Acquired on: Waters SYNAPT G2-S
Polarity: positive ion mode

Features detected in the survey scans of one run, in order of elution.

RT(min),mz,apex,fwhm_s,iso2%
13.35,319.284,3.8e2,6,-
13.35,722.512,3.3e2,1,-
13.35,703.543,3.2e2,7,-
13.35,300.290,3.2e2,6,-
13.35,619.624,2.8e2,2,-
13.35,803.607,2.3e2,4,-
13.35,549.486,2.1e2,2,-
13.35,886.720,3.9e2,7,-
13.35,931.750,3.7e2,2,-
13.35,882.684,3.6e2,2,-
13.35,290.087,3.3e2,2,-
13.35,989.670,2.3e2,2,-
13.36,943.695,4.8e2,2,-
13.36,901.689,4.3e2,2,-
13.36,361.366,4.0e2,5,-
13.36,855.591,3.3e2,8,-
13.36,817.575,3.0e2,1,-
13.36,280.263,2.6e2,4,-
13.36,701.527,2.4e2,1,-
13.36,419.315,2.3e2,4,-
13.36,399.324,2.2e2,2,-
13.36,688.519,4.3e2,11,-
13.36,523.597,3.7e2,6,-
13.36,413.264,3.3e2,7,-
13.36,948.795,3.2e2,4,-
13.36,570.460,3.2e2,4,-
13.36,833.564,3.1e2,4,-
13.36,466.411,3.0e2,3,-
13.36,1160.822,3.0e2,11,-
13.36,403.316,2.4e2,4,-
13.37,881.679,4.4e2,8,-
13.37,664.457,4.3e2,8,-
13.37,393.303,3.9e2,2,-
13.37,594.337,3.1e2,3,-
13.37,339.288,3.0e2,5,-
13.37,631.496,2.7e2,2,-
13.37,761.577,2.6e2,1,-
13.37,955.690,4.6e2,2,-
13.37,929.720,4.4e2,4,-
13.37,887.726,3.7e2,5,-
13.37,957.690,3.6e2,5,-
13.37,956.723,3.2e2,6,-
13.37,672.533,3.2e2,2,-
13.37,797.632,3.0e2,1,-
13.37,897.654,3.0e2,4,-
13.37,834.609,2.5e2,11,-
13.37,952.715,2.2e2,4,-
13.37,603.536,4.8e2,6,-
13.37,913.711,4.2e2,5,-
13.37,286.337,3.3e2,4,-
13.37,469.327,3.2e2,3,-
13.37,383.311,2.7e2,3,-
13.37,685.553,2.3e2,6,-
13.38,767.659,4.0e2,5,-
13.38,923.699,3.6e2,3,-
13.38,286.341,3.4e2,5,-
13.38,468.376,3.3e2,4,-
13.38,953.740,2.9e2,3,-
13.38,642.515,2.6e2,6,-
13.38,688.158,2.4e2,5,-
13.38,793.671,2.3e2,3,-
13.38,891.666,2.2e2,3,-
13.38,903.708,2.1e2,3,-
13.38,496.416,2.1e2,4,-
13.40,771.610,4.8e2,12,-
13.40,766.649,4.0e2,5,-
13.40,935.723,3.6e2,4,-
13.40,284.294,3.0e2,5,-
13.40,953.720,2.8e2,4,-
13.40,689.529,2.5e2,5,-
13.41,790.598,2.9e2,4,-
13.41,769.597,2.8e2,5,-
13.41,991.724,2.4e2,3,-
13.42,801.585,3.4e2,11,-
13.42,907.695,3.3e2,10,-
13.42,941.716,2.8e2,3,-
13.42,991.703,2.8e2,4,-
13.42,949.706,2.6e2,2,-
13.42,421.353,2.6e2,4,-
13.42,743.580,2.5e2,4,-
13.42,889.592,2.4e2,5,-
13.42,686.542,2.4e2,5,-
13.42,364.313,4.2e2,3,-
13.42,573.492,4.2e2,3,-
13.42,946.782,3.7e2,5,-
13.42,910.705,3.4e2,5,-
13.42,717.558,3.0e2,2,-
13.42,813.590,2.8e2,4,-
13.42,424.360,4.9e2,4,-
13.42,171.150,4.3e2,1,-
13.42,747.565,3.2e2,2,-
13.42,945.792,2.8e2,7,-
13.42,325.211,2.6e2,7,-
13.42,573.480,2.2e2,2,-
13.43,761.587,4.0e2,6,-
13.43,745.448,3.5e2,6,-
13.43,989.689,3.3e2,3,-
13.43,953.739,3.2e2,2,-
13.43,883.709,2.9e2,2,-
13.43,804.601,2.8e2,2,-
13.43,584.471,2.6e2,4,-
13.43,795.606,2.3e2,2,-
13.43,686.550,3.6e2,5,-
13.43,343.296,3.3e2,5,-
13.43,787.583,3.3e2,3,-
13.43,549.487,3.0e2,1,-
13.43,939.695,2.7e2,4,-
13.43,822.662,2.7e2,3,-
13.43,811.596,2.5e2,7,-
13.43,956.758,2.4e2,4,-
13.43,961.770,2.3e2,3,-
13.43,955.666,2.2e2,1,-
13.43,730.565,2.2e2,2,-
13.43,605.546,4.4e2,4,-
13.43,579.531,3.8e2,12,-
13.43,901.705,3.8e2,8,-
13.43,859.588,3.4e2,2,-
13.43,929.697,3.0e2,11,-
13.43,853.654,2.6e2,3,-
13.43,772.605,2.3e2,4,-
13.44,329.316,3.9e2,4,-
13.44,497.396,3.7e2,3,-
13.44,605.471,3.5e2,3,-
13.44,819.641,2.7e2,4,-
13.44,372.344,2.5e2,2,-
13.44,835.614,2.4e2,1,-
13.44,946.721,2.2e2,1,-
13.44,869.715,2.2e2,2,-
13.44,703.540,4.0e2,5,-
13.44,923.673,3.4e2,3,-
13.44,871.581,2.6e2,2,-
13.44,829.599,2.5e2,2,-
13.44,801.603,2.2e2,1,-
13.45,794.679,4.3e2,2,-
13.45,551.502,4.1e2,8,-
13.45,788.600,3.2e2,4,-
13.45,954.740,3.1e2,1,-
13.45,282.278,2.7e2,2,-
13.45,703.544,2.6e2,3,-
13.45,399.308,2.3e2,4,-
13.45,786.590,2.3e2,5,-
13.45,941.694,5.0e2,3,-
13.45,951.722,5.0e2,3,-
13.45,747.564,3.8e2,2,-
13.45,343.230,3.1e2,3,-
13.45,162.064,2.6e2,2,-
13.45,939.660,2.6e2,2,-
13.45,629.472,2.3e2,1,-
13.45,239.150,2.2e2,1,-
13.45,644.492,4.3e2,6,-
13.45,946.789,4.0e2,1,-
13.45,796.678,3.4e2,3,-
13.45,897.653,2.6e2,3,-
13.45,760.579,2.2e2,3,-
13.46,899.674,4.0e2,5,-
13.46,887.726,3.6e2,9,-
13.46,195.123,3.5e2,3,-
13.46,381.253,2.4e2,2,-
13.46,792.665,3.6e2,7,-
13.46,343.295,3.5e2,1,-
13.47,773.587,2.6e2,3,-
13.47,355.282,2.2e2,2,-
13.47,938.750,3.3e2,8,-
13.47,304.299,3.2e2,6,-
13.47,139.123,3.0e2,5,-
13.47,668.613,2.8e2,2,-
13.47,204.087,2.5e2,3,-
13.47,879.653,2.4e2,2,-
13.47,983.699,2.4e2,3,-
13.47,819.578,2.2e2,4,-
13.47,924.698,2.2e2,8,-
13.48,886.720,4.9e2,4,-
13.48,957.742,4.5e2,6,-
13.48,926.711,4.1e2,6,-
13.48,554.461,3.8e2,5,-
13.48,971.670,3.6e2,5,-
13.48,947.797,3.1e2,2,-
13.48,798.635,3.0e2,2,-
13.48,889.577,3.0e2,1,-
13.48,845.592,2.7e2,1,-
13.48,584.467,2.2e2,3,-
13.48,817.584,4.3e2,7,-
13.48,424.364,3.6e2,5,-
13.48,813.619,3.1e2,2,-
13.48,421.352,3.1e2,4,-
13.48,827.597,3.0e2,2,-
13.48,827.632,2.7e2,3,-
13.48,871.584,2.7e2,2,-
13.48,944.723,2.5e2,1,-
13.48,943.767,2.2e2,3,-
13.49,721.508,4.6e2,2,-
13.49,792.671,4.0e2,6,-
13.49,939.682,3.3e2,2,-
13.49,787.582,2.7e2,1,-
13.49,661.464,2.4e2,1,-
13.49,419.317,2.4e2,2,-
13.49,924.682,2.2e2,2,-
13.49,600.474,4.7e2,3,-
13.49,953.744,3.9e2,7,-
13.49,124.088,3.6e2,5,-
13.49,967.700,3.6e2,1,-
13.49,659.513,3.2e2,5,-
13.49,427.309,3.1e2,2,-
13.49,839.632,3.0e2,3,-
13.49,812.613,2.9e2,2,-
13.49,785.594,2.7e2,2,-
13.49,187.145,2.6e2,3,-
13.49,821.666,2.5e2,4,-
13.49,815.595,2.4e2,2,-
13.49,969.726,4.7e2,1,-
13.49,780.671,4.4e2,8,-
13.49,605.481,3.9e2,4,-
13.49,393.301,3.5e2,5,-
13.49,383.310,3.4e2,11,-
13.49,935.722,3.3e2,3,-
13.49,282.278,2.9e2,2,-
13.49,685.553,2.3e2,2,-
13.50,745.454,4.2e2,6,-
13.50,956.749,3.8e2,2,-
13.50,882.689,3.5e2,4,-
13.50,377.327,2.7e2,3,-
13.50,989.678,2.6e2,3,-
13.50,815.562,2.3e2,3,-
13.50,393.309,2.2e2,2,-
13.50,954.734,3.4e2,1,-
13.50,968.734,3.1e2,1,-
13.50,965.695,2.7e2,3,-
13.50,835.636,2.5e2,9,-
13.50,473.344,3.7e2,4,-
13.50,523.471,2.6e2,3,-
13.50,800.568,2.5e2,2,-
13.50,672.529,2.4e2,3,-
13.51,804.601,3.5e2,3,-
13.51,945.772,3.2e2,3,-
13.51,929.756,3.2e2,1,-
13.51,774.592,2.8e2,2,-
13.51,918.744,2.8e2,2,-
13.51,811.609,2.8e2,6,-
13.51,943.706,4.8e2,3,-
13.51,571.461,4.7e2,6,-
13.51,783.571,3.4e2,3,-
13.51,991.712,3.0e2,4,-
13.51,855.589,2.7e2,10,-
13.51,869.716,2.4e2,2,-
13.52,955.756,4.2e2,3,-
13.52,973.675,4.1e2,4,-
13.52,510.436,4.0e2,13,-
13.52,441.322,4.0e2,8,-
13.52,523.600,3.8e2,6,-
13.52,967.713,3.5e2,3,-
13.52,631.486,3.5e2,3,-
13.52,491.371,2.8e2,4,-
13.52,747.571,2.2e2,1,-
13.52,413.267,4.5e2,9,-
13.52,955.712,4.0e2,5,-
13.52,787.581,3.8e2,2,-
13.52,843.594,2.8e2,7,-
13.52,933.710,2.7e2,2,-
13.52,953.716,2.5e2,2,-
13.52,964.718,2.1e2,2,-
13.52,556.447,4.9e2,2,-
13.52,942.702,3.9e2,9,-
13.52,743.580,3.3e2,4,-
13.52,578.516,3.2e2,3,-
13.52,329.317,2.6e2,2,-
13.52,936.734,2.6e2,5,-
13.52,944.712,2.6e2,2,-
13.53,730.934,2.5e2,4,-
13.54,795.685,3.8e2,5,-
13.54,799.569,3.8e2,6,-
13.54,959.722,3.7e2,4,-
13.54,297.241,3.5e2,3,-
13.54,600.465,5.0e2,2,-
13.54,745.442,4.6e2,2,-
13.54,365.279,4.4e2,5,-
13.54,989.692,3.2e2,10,-
13.54,647.482,3.0e2,3,-
13.54,834.616,2.9e2,9,-
13.54,664.448,2.8e2,6,-
13.54,904.754,2.6e2,3,-
13.54,939.761,2.6e2,2,-
13.54,911.677,2.4e2,3,-
13.54,966.707,2.4e2,4,-
13.54,957.709,2.3e2,4,-
13.54,819.588,2.1e2,3,-
13.55,928.726,4.5e2,2,-
13.55,598.491,3.0e2,6,-
13.55,497.392,2.5e2,2,-
13.55,969.668,2.4e2,1,-
13.55,822.642,2.3e2,2,-
13.55,603.529,4.2e2,3,-
13.55,551.503,3.9e2,11,-
13.55,702.528,3.7e2,7,-
13.55,365.273,3.3e2,1,-
13.55,402.358,3.0e2,11,-
13.55,187.144,2.7e2,2,-
13.55,787.605,2.6e2,5,-
13.55,823.640,2.3e2,3,-
13.55,917.758,2.2e2,4,-
13.56,399.326,4.6e2,7,-
13.56,813.597,3.4e2,6,-
13.56,931.760,3.1e2,1,-
13.56,818.588,3.0e2,3,-
13.56,923.691,3.0e2,5,-
13.56,991.725,2.7e2,1,-
13.56,825.617,2.6e2,4,-
13.56,946.792,2.5e2,4,-
13.56,642.511,2.4e2,1,-
13.56,605.608,4.5e2,2,-
13.56,343.297,3.5e2,2,-
13.56,955.679,3.2e2,2,-
13.56,438.378,3.1e2,3,-
13.56,958.724,2.4e2,2,-
13.56,772.619,2.4e2,1,-
13.56,656.511,2.2e2,2,-
13.56,881.682,4.8e2,2,-
13.56,686.546,3.8e2,4,-
13.56,813.583,3.4e2,2,-
13.56,744.941,3.2e2,3,-
13.56,901.682,3.1e2,4,-
13.56,1007.707,2.9e2,1,-
13.56,350.257,2.8e2,3,-
13.56,981.704,2.7e2,7,-
13.56,688.156,2.7e2,5,-
13.56,124.966,2.5e2,4,-
13.56,731.433,2.4e2,7,-
13.57,417.335,4.5e2,6,-
13.57,341.093,4.0e2,5,-
13.57,965.703,3.0e2,2,-
13.57,419.313,2.7e2,1,-
13.57,929.754,4.1e2,1,-
13.57,672.527,3.2e2,7,-
13.57,920.776,2.1e2,2,-
13.57,984.717,2.1e2,3,-
13.58,957.673,2.2e2,9,-
13.58,937.744,4.6e2,4,-
13.58,882.691,4.0e2,6,-
13.58,957.692,3.7e2,6,-
13.58,1159.816,3.4e2,12,-
13.58,393.305,3.4e2,2,-
13.58,400.332,3.0e2,6,-
13.58,140.003,2.6e2,3,-
13.58,633.644,2.1e2,2,-
13.59,951.714,4.6e2,5,-
13.59,301.282,4.2e2,5,-
13.59,783.573,4.1e2,7,-
13.59,593.331,3.2e2,2,-
13.59,955.719,2.9e2,2,-
13.59,730.563,2.7e2,3,-
13.59,631.484,2.6e2,1,-
13.59,954.724,2.5e2,3,-
13.59,971.685,4.1e2,5,-
13.59,721.514,3.7e2,3,-
13.59,617.516,3.1e2,2,-
13.59,507.404,2.4e2,5,-
13.59,772.611,2.4e2,6,-
13.59,591.506,2.3e2,3,-
13.59,712.605,2.2e2,3,-
13.60,417.338,4.5e2,5,-
13.60,989.672,3.0e2,6,-
13.60,343.229,2.4e2,6,-
13.60,192.160,2.2e2,2,-
13.61,615.506,4.3e2,3,-
13.61,405.356,3.2e2,5,-
13.61,969.733,2.9e2,10,-
13.61,641.511,2.7e2,6,-
13.61,573.488,4.7e2,4,-
13.61,279.231,4.2e2,9,-
13.61,576.507,3.8e2,6,-
13.61,799.563,3.8e2,5,-
13.61,451.362,3.4e2,5,-
13.61,124.965,2.8e2,4,-
13.61,945.712,2.8e2,13,-
13.61,953.731,2.8e2,5,-
13.61,204.086,2.5e2,5,-
13.61,1131.787,2.4e2,6,-
13.61,491.372,2.3e2,5,-
13.62,556.445,4.8e2,7,-
13.62,319.284,3.9e2,7,-
13.62,377.326,3.4e2,8,-
13.62,619.620,3.3e2,15,-
13.62,859.698,2.7e2,10,-
13.62,839.623,2.4e2,5,-
13.62,789.589,2.4e2,5,-
13.62,829.578,2.8e2,7,-
13.62,341.305,2.8e2,5,-
13.62,781.673,2.7e2,5,-
13.62,605.476,2.7e2,9,-
13.62,399.308,2.6e2,5,-
13.62,139.124,2.5e2,6,-
13.62,888.735,2.4e2,6,-
13.62,118.065,2.3e2,4,-
13.65,967.723,3.6e2,9,-
13.65,954.737,3.4e2,3,-
13.65,329.318,2.9e2,5,-
13.65,917.752,2.7e2,5,-
13.65,364.316,2.7e2,7,-
13.65,798.630,2.3e2,7,-
13.66,355.279,4.6e2,5,-
13.66,941.682,3.8e2,2,-
